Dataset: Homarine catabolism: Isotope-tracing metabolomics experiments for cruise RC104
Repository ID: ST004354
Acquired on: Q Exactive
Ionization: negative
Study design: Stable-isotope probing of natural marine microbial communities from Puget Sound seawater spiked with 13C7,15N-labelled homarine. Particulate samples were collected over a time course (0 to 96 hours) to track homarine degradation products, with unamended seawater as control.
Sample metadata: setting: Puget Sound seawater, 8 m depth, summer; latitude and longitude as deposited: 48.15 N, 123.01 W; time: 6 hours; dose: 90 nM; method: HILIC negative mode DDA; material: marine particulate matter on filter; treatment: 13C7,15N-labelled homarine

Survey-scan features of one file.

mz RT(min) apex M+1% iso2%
666.7818 24.75 1.4e5 - -
363.8865 24.75 1.2e5 - -
295.4053 24.76 4.7e5 - -
61.0008 24.76 4.5e5 - -
187.9547 24.76 3.3e5 - -
217.9393 24.76 1.9e5 - -
164.9773 24.76 1.7e5 - -
560.8172 24.76 1.3e5 - -
411.8840 24.76 1.3e5 - -
739.2591 24.76 1.3e5 - -
296.9193 24.77 4.2e5 - -
250.9397 24.77 3.7e5 - -
302.0260 24.77 3.7e5 - -
579.8240 24.77 3.2e5 - -
468.8554 24.77 2.7e5 - -
190.9430 24.77 2.5e5 - -
375.3757 24.77 2.3e5 - -
297.9146 24.77 1.3e5 - -
504.8596 24.77 1.3e5 - -
399.8838 24.77 1.2e5 - -
109.9847 24.77 1.2e5 - -
666.2810 24.79 2.3e5 - -
480.8532 24.79 2.2e5 - -
632.8068 24.79 1.9e5 - -
162.0300 24.80 2.6e5 - -
135.0666 24.80 1.2e5 - -
686.2774 24.82 1.3e5 - -
